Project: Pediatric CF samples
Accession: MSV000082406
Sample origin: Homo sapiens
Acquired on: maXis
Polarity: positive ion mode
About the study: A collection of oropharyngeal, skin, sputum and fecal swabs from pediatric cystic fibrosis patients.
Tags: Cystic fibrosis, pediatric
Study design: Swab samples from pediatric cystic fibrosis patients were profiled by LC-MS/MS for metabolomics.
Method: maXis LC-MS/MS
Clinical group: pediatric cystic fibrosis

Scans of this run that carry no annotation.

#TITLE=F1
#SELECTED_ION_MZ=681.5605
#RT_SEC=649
          Mass    Abundance %
=============================
      284.2665              2
      337.1032             41
      338.1049             11
      365.0835              3
      365.1328            100
      366.1376             23
      367.1410              2
      679.5486              7
      681.5620             54

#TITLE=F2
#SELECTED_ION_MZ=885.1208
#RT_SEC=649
          Mass    Abundance %
=============================
      117.0854             51
      157.1189             49
      159.1345             35
      175.1281             64
      233.1751             81
      287.1862             32
      465.3411             54
      881.6130             32
      882.6639             63
      885.1124            100

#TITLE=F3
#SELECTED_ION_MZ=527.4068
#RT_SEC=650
          Mass    Abundance %
=============================
      175.1444              3
      225.1591              5
      241.1207              4
      243.1328            100
      244.1350             17
      273.1458              4
      452.3629              4
      525.3569             10
      525.4113              6
      527.4080             41

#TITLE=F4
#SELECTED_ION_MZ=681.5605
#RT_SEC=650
          Mass    Abundance %
=============================
      149.0981              3
      337.1018             50
      338.1046             13
      365.1341            100
      365.1891              3
      366.1360             18
      367.1405              4
      399.2274              4
      679.5491             10
      681.5617             67

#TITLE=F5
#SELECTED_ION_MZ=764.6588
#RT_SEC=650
          Mass    Abundance %
=============================
      133.0838              5
      149.0940              4
      184.0688              8
      283.2603            100
      284.2686             20
      307.2592             33
      327.2775              4
      337.1047              6
      761.5931              4
      764.6647             10

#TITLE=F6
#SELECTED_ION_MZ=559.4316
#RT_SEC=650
          Mass    Abundance %
=============================
      134.1003              3
      167.1318              2
      261.1408              3
      275.1604            100
      276.1614             20
      277.1601              3
      301.1805              3
      303.1920              6
      557.4227              4
      559.4373             11

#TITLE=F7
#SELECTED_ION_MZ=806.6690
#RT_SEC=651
          Mass    Abundance %
=============================
      183.2102              9
      283.2614             22
      307.2610            100
      308.2637             30
      309.2765             16
      323.2540             19
      549.4349              9
      803.6342              9
      804.6570              9
      806.6716             12

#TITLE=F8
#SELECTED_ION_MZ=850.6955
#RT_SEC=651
          Mass    Abundance %
=============================
      177.1089             18
      283.2620             19
      307.2633            100
      308.2719             14
      323.2591             36
      327.2048             17
      553.4271             18
      780.5596             18
      848.6858             22
      850.6981             15

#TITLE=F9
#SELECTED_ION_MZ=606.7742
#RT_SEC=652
          Mass    Abundance %
=============================
      175.1283             55
      186.1196             54
      233.1738             84
      319.1826             60
      389.2506             69
      447.2880            100
      505.3367             81
      563.3762             88
      603.4535             56
      604.4573             54

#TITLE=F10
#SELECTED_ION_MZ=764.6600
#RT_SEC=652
          Mass    Abundance %
=============================
      283.2608            100
      284.2612             16
      285.2645              4
      307.2603             30
      337.1035             16
      338.1078              5
      453.3327              9
      481.3646              4
      629.4504              4
      764.6510             11

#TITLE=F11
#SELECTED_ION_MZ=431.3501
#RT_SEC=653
          Mass    Abundance %
=============================
      151.0735             65
      161.0561             22
      161.0909             30
      165.0532             30
      165.0860             19
      167.0661            100
      179.0661             24
      189.0876             24
      193.0854             21
      207.0995             26

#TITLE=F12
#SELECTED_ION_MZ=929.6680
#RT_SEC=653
          Mass    Abundance %
=============================
      175.1297             73
      215.1480             27
      227.1944             37
      233.1730             94
      505.3378             30
      621.4174             29
      853.5864             36
      927.6555             28
      927.7141             28
      929.6790            100

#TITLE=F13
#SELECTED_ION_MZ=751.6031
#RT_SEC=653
          Mass    Abundance %
=============================
       95.0793              5
      227.1956             14
      228.2050              5
      309.2809              8
      310.2812              7
      311.2924             12
      563.3757              4
      749.5604              5
      749.6108             10
      751.6035            100

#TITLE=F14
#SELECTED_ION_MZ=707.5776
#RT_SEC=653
          Mass    Abundance %
=============================
      309.2782              6
      310.2796              5
      311.2915             20
      312.2904              6
      365.1348            100
      366.1337             19
      409.2727              3
      643.4319              6
      705.5012              4
      707.5775             62

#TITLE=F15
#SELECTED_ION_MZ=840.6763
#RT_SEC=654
          Mass    Abundance %
=============================
      137.1092             10
      175.1287             26
      227.1981            100
      228.2009             13
      233.1741             12
      291.2122             10
      409.2713             10
      438.2836             11
      496.8268             11
      840.6780             30

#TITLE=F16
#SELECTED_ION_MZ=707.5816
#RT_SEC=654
          Mass    Abundance %
=============================
      243.0967              4
      309.2747              4
      310.2760              5
      311.2905             25
      312.2972              7
      365.1355            100
      366.1363             32
      367.1386              5
      705.5295              4
      707.5787             68

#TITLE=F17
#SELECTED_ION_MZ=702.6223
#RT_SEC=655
          Mass    Abundance %
=============================
      283.2769              7
      307.2680              7
      309.2771            100
      310.2814             30
      311.2921             27
      312.2840             10
      365.1390             19
      699.5526              6
      700.5344              9
      702.6266              6

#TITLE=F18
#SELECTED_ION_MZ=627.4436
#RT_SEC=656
          Mass    Abundance %
=============================
      117.0872             47
      175.1280             53
      233.1707            100
      313.2016             44
      389.2474             81
      447.2899             41
      503.3181             48
      505.3212             43
      621.4221             63
      625.4560             34

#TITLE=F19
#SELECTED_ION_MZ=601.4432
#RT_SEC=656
          Mass    Abundance %
=============================
       93.0634              9
      315.1626              8
      317.1706             55
      319.1868            100
      365.1367             22
      366.1352              8
      411.3571             20
      599.4191             15
      599.4597             11
      601.4438             31

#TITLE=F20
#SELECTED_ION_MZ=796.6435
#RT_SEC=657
          Mass    Abundance %
=============================
      115.0701              8
      177.1079              7
      184.0708             16
      227.1975            100
      228.2018              9
      291.1945              7
      337.1067             20
      483.3831             10
      621.4189              8
      796.6436             36

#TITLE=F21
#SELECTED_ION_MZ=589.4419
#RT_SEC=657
          Mass    Abundance %
=============================
      100.1172              4
      137.0936              4
      199.1682              4
      241.2204              4
      283.2610              5
      305.1716            100
      306.1725             25
      587.4304             14
      587.5485              6
      589.4377             15

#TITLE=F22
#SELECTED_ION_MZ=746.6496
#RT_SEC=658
          Mass    Abundance %
=============================
      184.0726             24
      309.2774            100
      310.2811             36
      311.2887             34
      438.2964             16
      467.3040             16
      467.8114             17
      505.3307             17
      679.4592             16
      744.8422             54

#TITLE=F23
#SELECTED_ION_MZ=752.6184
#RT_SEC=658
          Mass    Abundance %
=============================
      133.0809              5
      227.1982            100
      228.2003             13
      311.2933             10
      312.3027             10
      359.2770              7
      685.4763              9
      749.5289              7
      749.6057              5
      752.6105             54

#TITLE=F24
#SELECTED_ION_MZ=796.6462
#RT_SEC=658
          Mass    Abundance %
=============================
      117.0862             10
      133.0809              7
      175.1278             10
      184.0684             24
      227.1984            100
      228.2010             17
      233.1716             14
      505.3314              5
      794.9929              9
      796.6391             42

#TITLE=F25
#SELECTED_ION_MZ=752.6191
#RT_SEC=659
          Mass    Abundance %
=============================
      151.1097              7
      207.2048              5
      227.1972            100
      227.2697              6
      228.2039              5
      233.1143              5
      461.2928              5
      499.3672              5
      685.4861              7
      750.5132              5

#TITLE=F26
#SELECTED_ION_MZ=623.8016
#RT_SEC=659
          Mass    Abundance %
=============================
      117.0872             63
      175.1287             53
      233.1714            100
      291.2122             27
      389.2496             67
      447.2909             60
      505.3287             55
      563.3766             62
      621.4044             35
      621.4436             27

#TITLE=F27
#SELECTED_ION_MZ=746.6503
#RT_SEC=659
          Mass    Abundance %
=============================
      309.2769            100
      310.2804             28
      311.2883             25
      409.2681             30
      438.7892             22
      447.2904             26
      496.3262             20
      525.3467             22
      554.8698             19
      744.8442            100

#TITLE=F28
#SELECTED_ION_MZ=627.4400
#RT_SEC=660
          Mass    Abundance %
=============================
      117.0880             50
      175.1298             53
      233.1714             53
      389.2489             93
      447.2907            100
      505.3313             67
      563.3780             76
      564.3795             35
      621.4171             79
      625.4798             33

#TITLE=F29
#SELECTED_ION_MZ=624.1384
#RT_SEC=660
          Mass    Abundance %
=============================
      115.0725             50
      117.0868             68
      157.1194             57
      175.1291             73
      233.1728             65
      291.2134             50
      447.2923            100
      505.3314             83
      563.3718             68
      621.4182             82

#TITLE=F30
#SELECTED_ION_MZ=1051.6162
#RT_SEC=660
          Mass    Abundance %
=============================
      412.3654              4
      453.0233              7
      455.0368              5
      509.0890              6
      640.2343              4
      826.4291              4
      881.4995              4
      949.5363              3
     1049.6008             26
     1051.6151            100

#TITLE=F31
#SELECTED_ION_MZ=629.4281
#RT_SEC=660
          Mass    Abundance %
=============================
      117.0874             34
      175.1312             22
      233.1700             29
      283.2610            100
      389.2462             28
      447.2904             46
      505.3323             24
      563.3730             24
      621.4185             25
      629.4259             55

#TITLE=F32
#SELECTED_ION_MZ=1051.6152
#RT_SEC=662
          Mass    Abundance %
=============================
      307.2873              4
      453.0331              9
      454.0398              4
      565.1577              3
      640.2128              6
      640.2446              5
      695.2676              4
     1049.6229             15
     1049.7937              4
     1051.6196            100

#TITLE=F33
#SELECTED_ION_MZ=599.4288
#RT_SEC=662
          Mass    Abundance %
=============================
      151.1094             30
      159.0756             13
      179.1014             14
      225.1606             14
      317.1689             15
      319.1861            100
      411.3637             19
      443.3473             79
      444.3466             27
      599.4214             14

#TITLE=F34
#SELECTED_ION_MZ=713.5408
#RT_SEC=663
          Mass    Abundance %
=============================
      227.1994             14
      309.2722              9
      323.2553             16
      645.5423             39
      646.5430             16
      692.6672              9
      709.5841              9
      710.5875             21
      711.5764             18
      713.5497            100

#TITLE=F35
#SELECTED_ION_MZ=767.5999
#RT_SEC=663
          Mass    Abundance %
=============================
      260.2350             21
      283.2616             35
      284.2596             18
      307.2607             10
      308.2661             17
      337.1035             13
      399.2489             14
      765.5858             60
      765.6573             12
      767.5911            100

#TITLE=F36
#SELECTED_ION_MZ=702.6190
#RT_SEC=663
          Mass    Abundance %
=============================
      221.1578              4
      309.2769            100
      310.2765             16
      311.2924             26
      354.3013              4
      365.1359             35
      417.2202              7
      699.4805              4
      699.5357              8
      700.5660              8

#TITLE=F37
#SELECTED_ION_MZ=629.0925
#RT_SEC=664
          Mass    Abundance %
=============================
      186.1214             34
      233.1704             36
      283.2621             65
      389.2498             55
      409.2655             35
      447.2905             60
      505.3325             51
      563.3719             39
      621.4147             51
      629.0913            100

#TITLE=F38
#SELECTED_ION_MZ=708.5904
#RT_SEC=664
          Mass    Abundance %
=============================
       89.0534              3
      227.1981             62
      228.2026             11
      283.2550              4
      311.2885              8
      312.3009              5
      365.1342            100
      366.1373             15
      367.1456              5
      705.5142              4

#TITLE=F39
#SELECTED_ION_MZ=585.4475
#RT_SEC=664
          Mass    Abundance %
=============================
      151.1138             10
      159.1127              9
      161.1360              8
      283.2626             15
      301.1760            100
      302.1808             32
      303.1899              9
      327.1969              7
      583.4332              8
      585.4446             27

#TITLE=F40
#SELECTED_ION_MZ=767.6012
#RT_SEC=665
          Mass    Abundance %
=============================
      107.0835              6
      184.0710             11
      283.2614             44
      308.2595              8
      319.1878              6
      455.3131              8
      745.1707              7
      764.5640              6
      765.5823             36
      767.5972            100

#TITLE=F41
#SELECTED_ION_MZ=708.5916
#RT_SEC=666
          Mass    Abundance %
=============================
      125.0577              4
      130.0981              4
      227.1994             83
      228.2024              7
      312.2956              4
      365.1349            100
      366.1406             21
      705.5106              6
      705.6098              5
      708.5906             29

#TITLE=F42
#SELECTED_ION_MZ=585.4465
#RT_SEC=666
          Mass    Abundance %
=============================
       95.0824             12
      151.1077             16
      283.2607             24
      299.1559             16
      301.1765            100
      302.1791             11
      303.1494             10
      303.2025             11
      329.2072             11
      585.4449             27

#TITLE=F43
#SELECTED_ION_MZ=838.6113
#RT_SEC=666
          Mass    Abundance %
=============================
      115.0721             34
      117.0872             70
      157.1186             52
      215.1437             36
      227.1932             91
      233.1740            100
      273.1830             29
      291.2159             68
      525.8510             35
      835.6410             39

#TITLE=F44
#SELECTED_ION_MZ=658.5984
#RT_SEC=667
          Mass    Abundance %
=============================
      221.1531              7
      275.1995              8
      283.2583              9
      308.2949             17
      309.2762            100
      310.2813             22
      311.2932             15
      353.3478              7
      403.2518              8
      655.4899             10

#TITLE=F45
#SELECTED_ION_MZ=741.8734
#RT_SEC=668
          Mass    Abundance %
=============================
      117.0869             88
      157.1203             48
      175.1296            100
      186.1199             51
      233.1707             88
      244.1649             57
      447.2941             52
      505.3333             49
      563.3741             47
      737.5015             47

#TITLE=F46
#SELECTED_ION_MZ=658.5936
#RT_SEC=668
          Mass    Abundance %
=============================
      111.0722              5
      309.2780            100
      310.2809             20
      311.2912             21
      319.1833              9
      373.2460              4
      377.3172              8
      403.2427              6
      404.2368              5
      656.6185              5

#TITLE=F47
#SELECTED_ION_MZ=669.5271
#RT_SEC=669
          Mass    Abundance %
=============================
      323.2495             16
      325.1936             30
      365.1335             37
      366.1380             12
      385.2318             17
      386.2332             10
      387.2465             16
      666.5714             14
      667.5681             17
      669.5223            100

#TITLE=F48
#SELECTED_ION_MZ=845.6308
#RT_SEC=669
          Mass    Abundance %
=============================
      136.1172             11
      227.1972             35
      301.1719             10
      337.1067             20
      365.1354             10
      664.6245             16
      841.6805             12
      841.9080             21
      843.5821             16
      845.6223            100

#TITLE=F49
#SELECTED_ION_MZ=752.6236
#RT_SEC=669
          Mass    Abundance %
=============================
      133.0805              3
      227.1985            100
      228.2018             12
      271.2216              3
      283.2555              3
      315.2862              3
      748.5787              2
      749.5877              4
      750.1630              2
      752.6173             19

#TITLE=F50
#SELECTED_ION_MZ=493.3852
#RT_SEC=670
          Mass    Abundance %
=============================
       90.9732              7
      135.1177              8
      195.1507              7
      251.1260              7
      269.1319             16
      270.1371              8
      381.2607            100
      382.2651             11
      384.2668              6
      493.3844             90

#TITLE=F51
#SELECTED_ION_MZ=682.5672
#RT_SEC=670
          Mass    Abundance %
=============================
      337.1026             28
      338.1055             14
      365.1341            100
      366.1361             45
      367.1389              7
      401.2236              4
      527.3964              7
      679.5472             34
      680.5508             23
      682.5662             50

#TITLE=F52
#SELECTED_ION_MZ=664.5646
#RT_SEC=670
          Mass    Abundance %
=============================
      227.1971            100
      228.2030              8
      255.2237              8
      309.2924              5
      312.2963              6
      325.1997             14
      365.1314             18
      661.5057             10
      661.5479             10
      662.5124              6

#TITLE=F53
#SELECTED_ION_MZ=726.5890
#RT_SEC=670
          Mass    Abundance %
=============================
      125.0880              5
      262.2522             28
      263.2541              8
      283.2689              9
      335.2257              5
      546.5217              6
      709.5668              5
      723.5742             49
      724.5775             35
      726.5952            100

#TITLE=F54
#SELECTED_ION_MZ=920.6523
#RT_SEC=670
          Mass    Abundance %
=============================
      117.0867             30
      157.1191             60
      175.1296             84
      176.1302             29
      233.1725            100
      291.2143             44
      299.7308             42
      679.4667             32
      917.1184             47
      917.6969             41

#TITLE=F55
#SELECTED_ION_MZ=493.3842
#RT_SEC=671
          Mass    Abundance %
=============================
      138.9967              4
      223.1250              3
      233.0847              3
      269.1331             16
      270.1356              3
      381.2603            100
      381.3620              2
      382.2626             22
      383.2687              2
      493.3834             99

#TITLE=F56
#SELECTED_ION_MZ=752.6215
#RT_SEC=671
          Mass    Abundance %
=============================
       87.0382              3
      227.1982            100
      228.1998             21
      283.2620              3
      412.3705              3
      683.4909              3
      749.5074              3
      749.5779              4
      750.5969              4
      752.6160             25

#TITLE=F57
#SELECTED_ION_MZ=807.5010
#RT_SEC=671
          Mass    Abundance %
=============================
      337.1031             28
      338.1047              7
      381.2599              4
      493.3845            100
      494.3881             32
      495.3916              5

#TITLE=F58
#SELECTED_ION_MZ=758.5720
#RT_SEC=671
          Mass    Abundance %
=============================
      184.0703            100
      185.0741              7
      307.2571              8
      309.2738              6
      323.2572              8
      445.2243             12
      446.2365              5
      755.6042              7
      756.5966              7
      758.5793             57

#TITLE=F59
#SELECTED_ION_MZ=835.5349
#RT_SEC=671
          Mass    Abundance %
=============================
      117.0882              5
      175.1352              6
      233.1717              6
      309.2795              7
      365.1341             65
      366.1379             17
      493.3842            100
      494.3866             33
      737.4984              5
      833.6865              4

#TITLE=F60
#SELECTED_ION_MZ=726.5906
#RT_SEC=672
          Mass    Abundance %
=============================
       87.0273              7
      241.1555              7
      262.2486             13
      445.2550              8
      493.4042              7
      546.5215             18
      723.5681             66
      724.5344              7
      724.5739             34
      726.5999            100

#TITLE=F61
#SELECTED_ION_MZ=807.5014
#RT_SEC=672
          Mass    Abundance %
=============================
      337.1037             40
      338.1035              6
      381.2624              6
      493.3853            100
      494.3881             32
      495.3943              4

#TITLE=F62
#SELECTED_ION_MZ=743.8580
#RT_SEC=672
          Mass    Abundance %
=============================
      117.0870             92
      175.1298            100
      186.1204             52
      233.1727             88
      291.2134             43
      309.2787             59
      447.2893             67
      563.3719             50
      679.4608             46
      737.5075             42

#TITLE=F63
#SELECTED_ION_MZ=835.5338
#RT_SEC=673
          Mass    Abundance %
=============================
      117.0830              5
      175.1321              5
      233.1749              5
      309.2792              7
      365.1350             72
      366.1376             13
      493.3848            100
      494.3869             34
      495.3962              7
      699.4894              5

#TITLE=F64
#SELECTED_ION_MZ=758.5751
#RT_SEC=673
          Mass    Abundance %
=============================
      184.0711            100
      185.0706              6
      228.1998              6
      233.1798              6
      323.2579              3
      337.0977              3
      445.2325              8
      755.5587              6
      756.6016              4
      758.5799             34

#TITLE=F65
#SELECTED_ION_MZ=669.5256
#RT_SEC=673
          Mass    Abundance %
=============================
      323.2552              9
      325.1925             14
      357.2769             19
      365.1390             24
      366.1369              8
      387.2486              6
      667.4770              6
      667.5062              9
      667.5810              8
      669.5277            100

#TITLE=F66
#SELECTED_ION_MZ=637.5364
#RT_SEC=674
          Mass    Abundance %
=============================
      125.0902              3
      201.1604              3
      284.2696              3
      285.2664              3
      325.1965             12
      326.2000              3
      337.1044             10
      411.3596              7
      635.5178             33
      637.5333            100

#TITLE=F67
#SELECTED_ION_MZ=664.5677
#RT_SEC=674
          Mass    Abundance %
=============================
      135.1145              5
      227.1976            100
      228.2025             20
      308.2949              4
      325.2013             10
      365.1305             12
      599.4544              4
      661.4848              9
      661.5585              4
      662.5358              5

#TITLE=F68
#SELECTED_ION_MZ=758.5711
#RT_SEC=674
          Mass    Abundance %
=============================
      184.0689            100
      185.0732             11
      307.2628              5
      309.2722              5
      412.3606              5
      445.2251              9
      447.2913              5
      755.6036              7
      756.5635              6
      758.5805             29

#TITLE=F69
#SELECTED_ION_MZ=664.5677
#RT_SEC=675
          Mass    Abundance %
=============================
      121.0994              3
      227.1974            100
      228.1996             16
      273.1819              3
      311.2927              3
      312.3004              3
      325.1963              3
      365.1299             12
      383.2191              7
      661.4692              6

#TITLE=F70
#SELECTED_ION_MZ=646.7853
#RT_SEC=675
          Mass    Abundance %
=============================
      115.0694             21
      117.0855             15
      157.1172             16
      233.1717             19
      309.2716             22
      337.1018            100
      389.2493             22
      447.2907             19
      643.4938             16
      644.4865             19

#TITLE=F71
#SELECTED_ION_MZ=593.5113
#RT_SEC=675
          Mass    Abundance %
=============================
      119.0785              8
      147.1120              6
      149.1106              5
      180.9851              7
      248.1984              5
      284.2589              7
      365.1370              5
      532.4771              5
      591.4877             22
      593.5096            100

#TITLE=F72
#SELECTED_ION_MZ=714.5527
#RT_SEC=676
          Mass    Abundance %
=============================
      219.2115              7
      227.1933              7
      307.2583             11
      323.2542             12
      324.2635              8
      645.5436             17
      711.5209              9
      712.5055              6
      712.5833              8
      714.5574            100

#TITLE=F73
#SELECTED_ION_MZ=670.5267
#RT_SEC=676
          Mass    Abundance %
=============================
      323.2513             29
      324.2596              9
      343.2161             12
      365.1364             31
      387.2088             13
      387.2509             22
      648.7869              9
      667.4739             13
      668.4722             10
      670.5243            100

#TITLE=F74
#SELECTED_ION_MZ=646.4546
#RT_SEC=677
          Mass    Abundance %
=============================
      117.0855             56
      175.1308             66
      233.1758             96
      337.1052             74
      389.2450             61
      390.2555             34
      447.2888            100
      621.4147             58
      643.4901             92
      644.4828             37

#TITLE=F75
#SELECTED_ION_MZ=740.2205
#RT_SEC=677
          Mass    Abundance %
=============================
       99.0765             30
      117.0862             63
      137.1027             26
      175.1301            100
      233.1702             87
      244.1633             30
      505.3319             48
      679.4589             62
      737.5055             38
      737.5829             25

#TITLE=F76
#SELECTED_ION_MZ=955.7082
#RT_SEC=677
          Mass    Abundance %
=============================
      115.0719             52
      117.0863             80
      157.1182             95
      159.1366             62
      175.1298            100
      233.1722             94
      273.1883             48
      291.2197             88
      302.2073             58
      955.7164             96

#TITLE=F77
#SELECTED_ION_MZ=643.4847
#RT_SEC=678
          Mass    Abundance %
=============================
      117.0870             65
      157.1183             35
      175.1289            100
      233.1723             49
      387.2352             32
      447.2955             42
      505.3317             42
      563.3733             48
      621.4164             38
      643.4938             56

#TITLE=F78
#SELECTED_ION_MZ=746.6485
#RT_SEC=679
          Mass    Abundance %
=============================
      117.0895             10
      184.0697             16
      309.2768            100
      310.2798             15
      409.7726             10
      438.2946             11
      438.7879             13
      447.2874             11
      737.4963             12
      744.8374             29

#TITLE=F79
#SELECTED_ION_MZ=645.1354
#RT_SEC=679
          Mass    Abundance %
=============================
      117.0884             77
      157.1189             64
      175.1292            100
      233.1716             95
      389.2484             70
      447.2899             98
      505.3326             95
      563.3757             83
      621.4167             66
      643.4934             65

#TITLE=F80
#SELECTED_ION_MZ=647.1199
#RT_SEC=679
          Mass    Abundance %
=============================
      117.0872             21
      175.1298             22
      186.1209             15
      233.1711             18
      337.1021            100
      389.2498             22
      447.2858             17
      505.3423             15
      563.3726             15
      621.4172             18

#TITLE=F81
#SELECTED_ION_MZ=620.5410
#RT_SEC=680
          Mass    Abundance %
=============================
       81.0701              4
      113.0631              3
      133.0875              3
      183.1030              3
      207.1672              3
      211.0916              4
      227.1982            100
      228.2013             22
      307.1888              4
      620.5370             13

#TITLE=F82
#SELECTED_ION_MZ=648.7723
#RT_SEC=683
          Mass    Abundance %
=============================
      117.0862              7
      175.1299              9
      233.1717              7
      337.1017            100
      338.1052             15
      389.2490              7
      447.2914             12
      563.3714              8
      621.4117              7
      648.7766             13

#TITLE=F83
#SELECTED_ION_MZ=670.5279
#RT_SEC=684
          Mass    Abundance %
=============================
      325.1932             15
      329.2452              6
      343.2156              7
      365.1335             14
      366.1408              6
      387.2568             12
      389.2267             11
      648.1020             14
      648.7641              7
      670.5286            100

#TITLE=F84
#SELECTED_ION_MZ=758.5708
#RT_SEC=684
          Mass    Abundance %
=============================
      146.9764              6
      175.1291              6
      184.0695            100
      185.0753             13
      233.1663              9
      389.2538              6
      445.2287             20
      679.4542              8
      756.6042              6
      758.5740             21

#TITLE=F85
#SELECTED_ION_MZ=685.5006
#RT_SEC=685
          Mass    Abundance %
=============================
      287.1828             10
      371.2479              7
      401.2267             89
      402.2376             13
      403.2517             14
      681.5643             23
      682.5665             83
      683.4798             14
      683.5582             40
      685.5007            100

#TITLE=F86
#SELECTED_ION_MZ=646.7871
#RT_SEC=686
          Mass    Abundance %
=============================
      117.0870             73
      175.1290             75
      186.1212             83
      233.1710             70
      337.1014             69
      389.2510             71
      447.2907            100
      505.3333             89
      563.3761             81
      621.4182             68

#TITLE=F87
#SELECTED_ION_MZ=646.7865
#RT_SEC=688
          Mass    Abundance %
=============================
      117.0870             45
      175.1290             69
      186.1203             73
      233.1717             67
      337.1030             90
      389.2494             64
      447.2887            100
      505.3333             88
      563.3776             72
      621.4179             84

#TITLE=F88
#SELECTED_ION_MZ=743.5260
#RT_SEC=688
          Mass    Abundance %
=============================
      157.1189             28
      175.1270             42
      233.1721             38
      389.2495             27
      438.2888             27
      447.2852             28
      609.4846            100
      621.4133             35
      737.4916             26
      741.5631             29

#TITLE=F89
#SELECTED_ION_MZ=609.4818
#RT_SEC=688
          Mass    Abundance %
=============================
      133.0773              5
      171.1384              5
      247.2413              5
      267.1505              6
      309.2645              5
      327.2269            100
      328.2308             15
      365.1315              5
      607.5168             16
      609.4825             24

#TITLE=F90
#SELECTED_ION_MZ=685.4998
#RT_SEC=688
          Mass    Abundance %
=============================
      281.2602             10
      367.1362             13
      401.2255            100
      402.2279             34
      403.2323             13
      681.5621             27
      682.5617             67
      683.4618             10
      683.5620             31
      685.5002             94

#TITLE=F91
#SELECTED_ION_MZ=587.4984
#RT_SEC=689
          Mass    Abundance %
=============================
      133.0833              4
      167.1431              4
      247.2360              6
      283.2594            100
      284.2678             11
      303.1893             13
      305.2372              7
      328.2314              3
      585.4819             17
      587.5048             62

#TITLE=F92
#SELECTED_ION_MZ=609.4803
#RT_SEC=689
          Mass    Abundance %
=============================
       99.1097              3
      123.1132              3
      291.2854              3
      299.1569              5
      327.2244            100
      328.2244             17
      337.1078              5
      606.4686              3
      607.5156              4
      609.4847             22

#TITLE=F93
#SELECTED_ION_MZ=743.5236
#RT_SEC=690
          Mass    Abundance %
=============================
      115.0720             34
      157.1199             31
      309.2775             34
      389.2486             30
      447.2886             21
      563.3745             28
      609.4809            100
      610.4840             36
      737.4948             21
      741.5334             20

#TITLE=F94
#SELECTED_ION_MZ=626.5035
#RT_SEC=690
          Mass    Abundance %
=============================
      151.1104              6
      167.1023              6
      177.0910              8
      195.1003             25
      277.1766              7
      317.1691             45
      325.1917              7
      345.2027              8
      345.2419              6
      626.5037            100

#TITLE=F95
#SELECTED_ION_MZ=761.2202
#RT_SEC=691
          Mass    Abundance %
=============================
      157.1207             30
      175.1301             28
      184.0695            100
      233.1745             89
      389.2532             30
      445.2293             41
      447.2922             30
      737.4982             41
      758.5672             61
      759.5668             50

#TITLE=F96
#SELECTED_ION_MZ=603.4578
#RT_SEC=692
          Mass    Abundance %
=============================
      261.1060             11
      291.1531             12
      319.1868            100
      323.2526             42
      324.2545             13
      347.2263              9
      365.1328             55
      366.1368             10
      445.3649             12
      603.4518             41

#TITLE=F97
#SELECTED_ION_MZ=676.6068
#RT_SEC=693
          Mass    Abundance %
=============================
      283.2597             60
      284.2636              7
      327.2246             28
      328.2271              3
      337.1023             45
      338.1037              4
      365.1335            100
      366.1375             11
      609.4799             26
      610.4876              6

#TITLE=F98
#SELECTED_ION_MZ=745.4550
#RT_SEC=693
          Mass    Abundance %
=============================
      133.0816             12
      175.1276             11
      309.2781             19
      327.2282             43
      609.4824            100
      610.4879             37
      611.4852             23
      621.4133             17
      679.4536             11
      743.5861             26

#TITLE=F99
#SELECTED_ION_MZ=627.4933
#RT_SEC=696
          Mass    Abundance %
=============================
      195.0953              5
      213.1109              6
      299.0555              4
      307.2616              4
      317.1684             32
      318.1737              9
      325.1991              6
      343.2219              5
      345.2308             20
      625.4970            100

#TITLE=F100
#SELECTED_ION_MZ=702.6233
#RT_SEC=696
          Mass    Abundance %
=============================
      113.1264              5
      153.1258              4
      309.2784            100
      310.2816             22
      311.2908             42
      312.2964              7
      327.2902              5
      365.1337             31
      419.1807              4
      699.5179             10

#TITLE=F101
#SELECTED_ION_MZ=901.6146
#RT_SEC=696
          Mass    Abundance %
=============================
      337.1027            100
      338.1014             16
      365.1368             13
      587.5054             11
      588.5134              8
      897.6429              3
      897.7120              4
      898.6669              3
      899.6248              4
      899.6848              5

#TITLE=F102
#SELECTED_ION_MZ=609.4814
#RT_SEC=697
          Mass    Abundance %
=============================
      147.1132              3
      323.2484              3
      327.2241            100
      327.2790              3
      328.2271             27
      329.2292              4
      606.5131             13
      607.5217              7
      609.4818             29

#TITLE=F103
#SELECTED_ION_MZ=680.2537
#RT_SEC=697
          Mass    Abundance %
=============================
      283.2607             10
      284.2647              5
      327.2276             15
      328.2302              6
      337.1028             46
      338.1078             11
      365.1349            100
      366.1363             21
      609.4865             16
      610.4850              8

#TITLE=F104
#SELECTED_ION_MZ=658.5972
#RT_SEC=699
          Mass    Abundance %
=============================
      306.2737              4
      308.2909              4
      309.2761            100
      310.2766             19
      311.2913             25
      312.2924              5
      345.2043              7
      371.2393              4
      655.4836              5
      655.5385              4

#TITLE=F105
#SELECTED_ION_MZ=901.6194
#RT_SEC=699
          Mass    Abundance %
=============================
      109.0623              3
      337.1043            100
      338.1044             16
      365.1333             27
      366.1380              4
      587.5124              7
      588.5132              7
      898.6885              5
      899.6984              4
      899.9517              4

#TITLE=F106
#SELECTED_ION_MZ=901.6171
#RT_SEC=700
          Mass    Abundance %
=============================
      215.1434              4
      302.7081              3
      337.1031            100
      338.1076             18
      365.1395             16
      587.5017             13
      588.4955              7
      898.6829              7
      899.6784              9
      899.7485              7

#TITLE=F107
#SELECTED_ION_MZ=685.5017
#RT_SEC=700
          Mass    Abundance %
=============================
      298.2686             15
      401.2281            100
      402.2339             18
      403.2468             25
      404.2393             11
      664.6240             12
      681.5681             26
      682.5699             47
      683.5533             25
      685.4998             61

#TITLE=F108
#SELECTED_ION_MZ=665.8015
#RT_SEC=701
          Mass    Abundance %
=============================
      175.1293             13
      215.1426             10
      227.1990             11
      233.1696             10
      325.1968             14
      365.1350             23
      447.2918              9
      563.3779             12
      609.4751             15
      663.5528            100

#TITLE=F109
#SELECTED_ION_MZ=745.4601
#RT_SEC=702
          Mass    Abundance %
=============================
      184.0722             11
      309.2769             27
      327.2251             80
      337.1031             21
      349.2010             11
      397.3751             11
      609.4823            100
      610.4878             40
      611.4929             17
      743.5887             18

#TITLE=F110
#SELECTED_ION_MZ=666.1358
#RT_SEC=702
          Mass    Abundance %
=============================
      175.1311             24
      233.1710             21
      325.1990             24
      365.1353             29
      389.2486             22
      447.2908             25
      609.4818             29
      621.4105             20
      663.5539            100
      664.5591             71

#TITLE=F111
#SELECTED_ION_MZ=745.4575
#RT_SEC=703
          Mass    Abundance %
=============================
      309.2809             40
      327.2259             96
      337.1009             26
      342.2320             14
      349.2009             13
      496.8240             14
      609.4811            100
      610.4835             59
      741.5696             14
      743.5753             28

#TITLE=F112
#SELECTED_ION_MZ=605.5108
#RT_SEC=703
          Mass    Abundance %
=============================
      261.1072              8
      291.1822              8
      327.2244            100
      365.1323             36
      366.1345             20
      366.1667              7
      603.4217              8
      603.4652              6
      603.5049              6
      605.5132             54

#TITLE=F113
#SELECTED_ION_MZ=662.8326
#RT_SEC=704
          Mass    Abundance %
=============================
      117.0865             47
      157.1192             43
      175.1271             66
      233.1733             66
      291.2147             38
      309.2753             33
      311.2926            100
      389.2492             43
      447.2899             46
      505.3347             44

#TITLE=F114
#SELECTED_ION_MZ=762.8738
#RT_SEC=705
          Mass    Abundance %
=============================
      115.0714             59
      117.0865             81
      157.1184             70
      175.1289             90
      186.1219             59
      215.1453             60
      233.1719            100
      447.2903             80
      505.3319             64
      563.3771             48

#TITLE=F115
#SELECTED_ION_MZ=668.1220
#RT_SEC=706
          Mass    Abundance %
=============================
      117.0870             36
      175.1279             45
      233.1732             55
      325.1974             72
      365.1335             80
      389.2428             64
      447.2901             62
      467.3156             39
      665.5590             55
      668.1210            100

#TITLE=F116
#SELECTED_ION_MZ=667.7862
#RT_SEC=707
          Mass    Abundance %
=============================
      117.0868             29
      175.1283             43
      325.1963             28
      365.1343             40
      447.2904             36
      505.3307             28
      563.3788             33
      621.4203             26
      665.5580             33
      667.7850            100

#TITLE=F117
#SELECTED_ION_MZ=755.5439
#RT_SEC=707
          Mass    Abundance %
=============================
      115.0721             23
      117.0858             29
      175.1291             24
      184.0710            100
      233.1729             46
      244.1696             21
      291.2123             41
      587.5006             24
      609.4848             22
      753.5817             45

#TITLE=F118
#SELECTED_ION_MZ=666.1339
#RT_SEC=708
          Mass    Abundance %
=============================
      117.0867             46
      175.1295             84
      233.1724             67
      389.2466             65
      447.2946             67
      505.3271             56
      563.3753             44
      621.4144             67
      663.5535            100
      664.5607             58
